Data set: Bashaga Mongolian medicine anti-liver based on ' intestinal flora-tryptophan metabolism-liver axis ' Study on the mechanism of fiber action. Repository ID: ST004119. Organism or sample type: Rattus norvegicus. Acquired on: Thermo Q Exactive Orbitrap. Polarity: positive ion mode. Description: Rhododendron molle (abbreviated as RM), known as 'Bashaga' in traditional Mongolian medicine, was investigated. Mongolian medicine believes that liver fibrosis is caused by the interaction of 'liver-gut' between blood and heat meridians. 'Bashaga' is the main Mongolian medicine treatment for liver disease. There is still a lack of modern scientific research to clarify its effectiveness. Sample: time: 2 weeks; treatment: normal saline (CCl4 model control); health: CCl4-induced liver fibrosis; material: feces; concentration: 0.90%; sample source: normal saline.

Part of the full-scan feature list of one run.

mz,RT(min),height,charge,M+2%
176.9595,0.07,1.1e6,-,-
131.9300,0.07,9.5e5,-,-
241.8840,0.07,6.7e5,-,-
107.9509,0.28,9.2e5,-,-
125.9866,0.28,6.3e5,-,-
159.9623,0.28,2.3e5,-,-
113.9608,0.28,1.4e5,-,-
107.9509,0.39,8.1e5,-,-
111.9688,0.50,8.4e5,-,-
125.9866,0.57,5.8e5,-,-
155.9748,0.61,1.0e6,-,-
178.9909,0.61,5.1e5,1,-
223.9615,0.61,1.0e5,-,-
131.9300,0.72,7.2e5,-,-
145.0096,0.93,8.4e5,-,-
128.0143,0.97,1.9e6,-,-
245.9948,0.97,1.5e6,-,-
235.9738,0.97,1.4e6,-,-
270.9454,0.97,1.4e6,-,-
128.0235,0.97,1.4e6,-,-
244.9471,0.97,1.2e6,-,-
167.0129,0.97,1.2e6,-,-
221.9309,0.97,1.1e6,-,-
318.9083,0.97,9.9e5,-,-
306.9667,0.97,9.7e5,-,-
251.9515,0.97,9.4e5,-,-
149.0296,0.97,9.4e5,-,-
128.0127,0.97,9.0e5,-,-
230.8901,0.97,8.7e5,-,-
249.9259,0.97,7.4e5,-,-
272.9031,0.97,6.9e5,-,-
346.9088,0.97,6.1e5,-,-
112.1126,0.97,5.7e5,-,-
129.9793,0.97,5.7e5,-,-
214.9125,0.97,5.5e5,-,-
204.9284,0.97,5.0e5,-,-
259.9747,0.97,4.9e5,-,-
160.0457,0.97,4.7e5,-,-
162.0075,0.97,4.5e5,-,-
128.0273,0.97,4.1e5,-,-
296.9658,0.97,3.8e5,-,-
167.9635,0.97,2.3e5,-,-
219.8980,0.97,1.7e5,-,-
302.9362,1.00,1.9e6,-,-
304.9690,1.00,1.6e6,-,-
142.0352,1.00,1.6e6,-,-
214.9177,1.00,1.6e6,-,-
372.9441,1.00,1.5e6,-,-
330.9310,1.00,1.5e6,-,-
263.0099,1.00,1.4e6,-,-
468.9135,1.00,1.4e6,-,-
248.9007,1.00,1.3e6,-,-
240.9531,1.00,1.3e6,-,-
398.9063,1.00,1.3e6,-,-
258.9638,1.00,1.3e6,1,29
284.9255,1.00,1.2e6,-,-
348.9416,1.00,1.0e6,-,-
174.0250,1.00,1.0e6,-,-
192.9865,1.00,9.6e5,-,-
289.9564,1.00,9.6e5,-,-
149.9530,1.00,9.2e5,-,-
120.9811,1.00,9.0e5,-,-
162.9939,1.00,8.1e5,-,-
214.0048,1.00,7.2e5,-,-
170.0412,1.00,6.6e5,-,-
171.0436,1.00,6.3e5,-,-
242.9508,1.00,6.2e5,-,-
332.9640,1.00,6.1e5,-,-
204.9683,1.00,5.9e5,-,-
300.8979,1.00,5.6e5,-,-
230.9278,1.00,5.2e5,-,-
124.0150,1.00,4.9e5,-,-
272.9424,1.00,4.7e5,-,-
233.9409,1.00,4.6e5,-,-
298.1876,1.00,4.6e5,-,-
153.9487,1.00,4.2e5,-,-
320.9061,1.00,1.5e5,-,-
129.1388,1.03,1.5e6,-,-
126.1029,1.03,1.5e6,-,-
131.1294,1.03,9.5e5,-,-
128.0259,1.03,8.1e5,-,-
161.1287,1.03,6.5e5,-,-
125.0117,1.03,6.0e5,-,-
271.9165,1.03,3.0e5,-,-
227.9444,1.03,2.9e5,-,-
266.9113,1.03,2.3e5,-,-
290.9142,1.03,1.7e5,-,-
317.1153,1.07,1.1e6,-,-
174.1604,1.07,4.3e5,-,-
215.1504,1.07,3.8e5,-,-
335.9118,1.07,3.0e5,-,-
301.1411,1.07,2.5e5,-,-
171.1494,1.11,1.8e6,1,-
168.0770,1.11,1.7e6,-,-
139.9149,1.11,1.6e6,-,-
239.1504,1.11,1.1e6,-,-
156.1499,1.11,7.4e5,-,-
170.0927,1.11,4.6e5,-,-
191.1393,1.11,3.8e5,-,-
144.1386,1.11,2.0e5,-,-
283.1403,1.11,1.5e5,-,-
275.1715,1.11,1.5e5,-,-
156.0771,1.14,1.8e6,-,-
182.0928,1.14,1.6e6,-,-
309.1659,1.14,1.3e6,1,-
266.1601,1.14,1.2e6,-,-
198.0869,1.14,8.4e5,-,-
255.1819,1.14,6.7e5,-,-
110.0718,1.14,4.0e5,-,-
167.1182,1.14,2.6e5,-,-
351.1764,1.14,2.4e5,-,-
392.1667,1.18,1.6e6,-,-
106.0505,1.18,1.3e6,-,-
124.0432,1.18,9.8e5,-,-
337.1719,1.18,5.6e5,-,-
203.1394,1.18,5.0e5,-,-
307.1150,1.18,4.2e5,-,-
194.1391,1.18,4.2e5,-,-
272.1971,1.18,3.7e5,-,-
288.1193,1.18,3.5e5,-,-
244.1295,1.18,3.4e5,-,-
318.1299,1.18,3.2e5,-,-
112.8962,1.18,3.1e5,-,-
225.0996,1.18,2.8e5,-,-
304.1507,1.21,1.9e6,-,-
291.1553,1.21,1.8e6,1,-
134.0451,1.21,1.5e6,-,-
321.1295,1.21,1.4e6,-,-
255.1454,1.21,1.3e6,-,-
149.9407,1.21,1.3e6,-,-
175.1444,1.21,1.2e6,-,-
210.0877,1.21,1.1e6,-,-
293.1709,1.21,9.6e5,-,-
105.1109,1.21,9.1e5,-,-
177.0874,1.21,8.7e5,-,-
252.1345,1.21,8.5e5,-,-
210.0434,1.21,7.1e5,-,-
302.1349,1.21,6.5e5,-,-
246.1566,1.21,5.9e5,-,-
286.1763,1.21,5.1e5,-,-
272.1243,1.21,5.0e5,-,-
416.2029,1.21,4.5e5,-,-
344.1821,1.21,4.5e5,-,-
357.1328,1.21,4.3e5,-,-
276.1672,1.21,4.0e5,-,-
240.0983,1.21,3.4e5,-,-
263.0876,1.21,2.9e5,-,-
280.1660,1.21,2.6e5,-,-
335.1564,1.21,2.1e5,-,-
224.1132,1.25,1.7e6,-,-
249.1270,1.25,1.6e6,-,-
189.1350,1.25,1.6e6,-,-
231.1455,1.25,1.5e6,-,-
200.0445,1.25,1.5e6,-,-
131.9301,1.25,1.4e6,-,-
132.0658,1.25,1.2e6,-,-
192.1233,1.25,1.2e6,-,-
134.0603,1.25,1.1e6,-,-
233.9824,1.25,1.1e6,-,-
305.1247,1.25,9.7e5,-,-
260.1971,1.25,9.6e5,-,-
265.0234,1.25,9.4e5,-,-
194.1027,1.25,9.2e5,-,-
303.1554,1.25,7.4e5,-,-
261.1448,1.25,7.0e5,-,-
333.1658,1.25,6.8e5,-,-
196.1084,1.25,6.6e5,-,-
259.1655,1.25,6.6e5,-,-
247.1655,1.25,6.1e5,-,-
315.1554,1.25,6.0e5,-,-
219.1342,1.25,5.9e5,-,-
220.9745,1.25,5.8e5,-,-
217.1550,1.25,5.6e5,-,-
234.1087,1.25,5.6e5,-,-
230.1866,1.25,5.4e5,-,-
321.1771,1.25,5.4e5,-,-
262.1401,1.25,5.0e5,-,-
133.9271,1.25,4.5e5,-,-
296.1344,1.25,4.2e5,-,-
214.1189,1.25,4.1e5,-,-
229.1549,1.25,3.9e5,-,-
263.1604,1.25,3.8e5,-,-
303.1775,1.25,3.8e5,-,-
269.1248,1.25,3.7e5,-,-
326.1449,1.25,3.6e5,-,-
226.1191,1.25,3.6e5,-,-
336.1404,1.25,2.6e5,-,-
276.1920,1.25,2.2e5,-,-
214.0825,1.25,1.9e5,-,-
116.9661,1.25,1.7e5,-,-
295.0116,1.28,1.9e6,-,-
208.1183,1.28,1.9e6,-,-
258.1100,1.28,1.7e6,-,-
288.2285,1.28,1.7e6,-,-
134.0814,1.28,1.5e6,-,-
113.0714,1.28,1.4e6,-,-
146.0814,1.28,1.4e6,-,-
208.0306,1.28,1.4e6,-,-
218.1026,1.28,1.3e6,-,-
200.1760,1.28,1.3e6,-,-
275.1603,1.28,1.2e6,-,-
275.1351,1.28,1.2e6,-,-
199.0254,1.28,1.2e6,-,-
166.0535,1.28,1.1e6,-,-
328.1870,1.28,1.1e6,-,-
277.1510,1.28,8.5e5,-,-
271.0927,1.28,8.3e5,-,-
113.0003,1.28,8.2e5,-,-
355.0324,1.28,7.9e5,-,-
252.1082,1.28,7.7e5,-,-
316.1030,1.28,7.5e5,-,-
236.1131,1.28,7.2e5,-,-
245.0771,1.28,6.8e5,-,-
234.0975,1.28,6.8e5,-,-
215.9719,1.28,6.2e5,-,-
275.9931,1.28,5.9e5,-,-
233.0634,1.28,5.9e5,-,-
448.1928,1.28,5.7e5,-,-
167.0818,1.28,5.7e5,-,-
490.1771,1.28,5.7e5,-,-
253.0007,1.28,5.4e5,-,-
198.9692,1.28,5.4e5,-,-
277.1398,1.28,5.2e5,-,-
308.1342,1.28,5.1e5,-,-
238.1288,1.28,5.1e5,-,-
282.1187,1.28,5.1e5,-,-
286.1401,1.28,5.0e5,-,-
279.0004,1.28,4.6e5,-,-
230.1026,1.28,4.4e5,-,-
207.0979,1.28,4.4e5,-,-
314.1349,1.28,4.3e5,-,-
216.9797,1.28,4.3e5,-,-
257.1246,1.28,4.2e5,-,-
262.9852,1.28,4.1e5,-,-
197.9614,1.28,4.1e5,-,-
187.0716,1.28,4.1e5,-,-
259.1292,1.28,3.8e5,-,-
276.0168,1.28,3.5e5,-,-
109.0289,1.28,3.5e5,-,-
383.1241,1.28,3.4e5,-,-
229.1185,1.28,3.4e5,-,-
172.9738,1.28,3.2e5,-,-
277.1757,1.28,3.1e5,-,-
235.1290,1.28,3.1e5,-,-
224.6002,1.28,3.0e5,-,-
333.1769,1.28,2.8e5,-,-
111.0558,1.28,2.6e5,-,-
239.1140,1.28,2.6e5,-,-
210.0974,1.28,2.6e5,-,-
178.0712,1.28,2.3e5,-,-
136.0218,1.28,2.3e5,-,-
130.0978,1.28,2.2e5,-,-
199.1080,1.28,2.1e5,-,-
261.1083,1.28,2.1e5,-,-
263.9929,1.32,1.9e6,-,-
186.9691,1.32,1.7e6,-,-
173.0424,1.32,1.5e6,-,-
220.0819,1.32,1.3e6,-,-
185.0392,1.32,1.3e6,-,-
132.9586,1.32,1.2e6,-,-
206.1390,1.32,1.2e6,-,-
204.9797,1.32,1.1e6,-,-
222.9901,1.32,1.0e6,-,-
244.1659,1.32,1.0e6,-,-
240.9563,1.32,1.0e6,-,-
250.1289,1.32,9.8e5,-,-
238.1552,1.32,9.4e5,-,-
325.0218,1.32,8.6e5,-,-
173.0924,1.32,8.4e5,-,-
158.0815,1.32,8.0e5,-,-
243.1454,1.32,7.8e5,-,-
115.0394,1.32,7.8e5,-,-
220.1182,1.32,7.2e5,-,-
219.0351,1.32,6.8e5,-,-
144.9586,1.32,6.6e5,-,-
216.1233,1.32,6.3e5,-,-
307.1502,1.32,6.2e5,-,-
358.1610,1.32,6.1e5,-,-
260.0534,1.32,6.0e5,-,-
154.9668,1.32,5.7e5,-,-
133.0498,1.32,5.5e5,-,-
189.0872,1.32,5.4e5,-,-
218.1138,1.32,5.2e5,-,-
213.1236,1.32,4.7e5,-,-
252.9852,1.32,4.2e5,-,-
402.1622,1.32,4.1e5,-,-
114.0554,1.32,4.1e5,-,-
290.0870,1.32,4.0e5,-,-
129.0662,1.32,3.8e5,-,-
150.0764,1.32,3.7e5,-,-
203.9719,1.32,3.6e5,-,-
144.6180,1.32,3.5e5,-,-
292.1137,1.32,3.5e5,-,-
235.0128,1.32,3.4e5,-,-
167.9746,1.32,3.3e5,-,-
157.0975,1.32,3.1e5,-,-
173.9614,1.32,3.1e5,-,-
247.1291,1.32,3.1e5,-,-
264.1081,1.32,3.1e5,-,-
185.9613,1.32,2.7e5,-,-
139.0392,1.32,2.3e5,-,-
289.0569,1.35,1.3e6,-,-
291.1375,1.35,1.2e6,1,28
274.0516,1.35,1.1e6,-,-
206.9953,1.35,1.1e6,-,-
203.1028,1.35,9.0e5,-,-
433.0200,1.35,8.4e5,-,-
280.0517,1.35,8.3e5,-,-
104.0712,1.35,7.2e5,-,-
248.1243,1.35,7.0e5,-,-
234.1338,1.35,6.8e5,-,-
192.0869,1.35,6.2e5,-,-
265.0463,1.35,6.0e5,-,-
117.1027,1.35,5.7e5,-,-
262.1035,1.35,5.0e5,-,-
118.1231,1.35,4.5e5,-,-
100.0763,1.35,4.2e5,-,-
307.0113,1.35,3.3e5,-,-
273.0822,1.35,2.7e5,-,-
222.0975,1.39,1.9e6,-,-
168.0658,1.39,1.9e6,-,-
244.0794,1.39,1.8e6,-,-
162.0763,1.39,1.5e6,-,-
127.0393,1.39,1.5e6,-,-
163.0603,1.39,1.4e6,-,-
274.0923,1.39,1.3e6,-,-
310.1134,1.39,1.3e6,-,-
266.1236,1.39,1.3e6,-,-
161.0923,1.39,1.2e6,-,-
277.0010,1.39,1.0e6,-,-
266.0654,1.39,9.9e5,-,-
342.1398,1.39,9.8e5,-,-
337.0217,1.39,9.7e5,-,-
397.0432,1.39,9.2e5,-,-
292.1029,1.39,9.1e5,-,-
164.9847,1.39,8.9e5,-,-
396.0354,1.39,8.7e5,-,-
221.1133,1.39,7.7e5,-,-
248.1133,1.39,6.8e5,-,-
266.0872,1.39,6.5e5,-,-
235.0926,1.39,6.4e5,-,-
133.0984,1.39,5.8e5,-,-
240.1082,1.39,4.1e5,-,-
300.1293,1.39,4.1e5,-,-
232.9745,1.39,3.9e5,-,-
226.0825,1.39,3.9e5,-,-
361.0778,1.39,3.6e5,-,-
258.0062,1.39,3.4e5,-,-
411.0984,1.39,3.4e5,-,-
215.9957,1.39,3.0e5,-,-
146.9741,1.39,2.4e5,-,-
127.0506,1.39,2.4e5,-,-
310.1498,1.42,1.1e6,-,-
303.1664,1.42,9.9e5,-,-
126.0553,1.42,9.1e5,-,-
205.0822,1.42,8.0e5,-,-
216.0980,1.42,7.8e5,-,-
317.0915,1.42,7.5e5,-,-
142.0865,1.42,7.2e5,-,-
157.0610,1.42,6.5e5,-,-
241.1296,1.42,6.4e5,-,-
191.1028,1.42,6.0e5,-,-
250.0930,1.42,5.8e5,-,-
219.1703,1.42,5.7e5,-,-
295.1026,1.42,5.2e5,-,-
233.1498,1.42,5.2e5,-,-
374.1561,1.42,5.0e5,-,-
383.0274,1.42,4.9e5,-,-
254.1136,1.42,4.8e5,-,-
278.1235,1.42,4.8e5,-,-
323.1450,1.42,4.6e5,-,-
172.0720,1.42,4.5e5,-,-
291.1190,1.42,4.3e5,-,-
242.1137,1.42,4.0e5,-,-
317.1457,1.42,3.9e5,-,-
276.1558,1.42,3.6e5,-,-
232.0930,1.42,3.5e5,-,-
359.1563,1.42,3.5e5,-,-
256.1295,1.42,3.4e5,-,-
129.0550,1.42,3.2e5,-,-
337.1603,1.42,3.1e5,-,-
171.1130,1.42,2.6e5,-,-
275.1239,1.42,2.6e5,-,-
227.1140,1.46,1.9e6,-,-
245.1135,1.46,1.9e6,-,-
140.0708,1.46,1.8e6,1,-
190.1076,1.46,1.8e6,-,-
114.0667,1.46,1.7e6,-,-
219.0978,1.46,1.6e6,-,-
301.1508,1.46,1.4e6,-,-
148.1383,1.46,1.4e6,-,-
208.1546,1.46,1.4e6,-,-
154.0500,1.46,1.3e6,-,-
259.1403,1.46,1.2e6,-,-
188.0920,1.46,1.1e6,-,-
171.0766,1.46,1.0e6,-,-
229.1297,1.46,9.4e5,-,-
233.1135,1.46,9.1e5,-,-
232.1181,1.46,8.6e5,-,-
236.1495,1.46,7.3e5,-,-
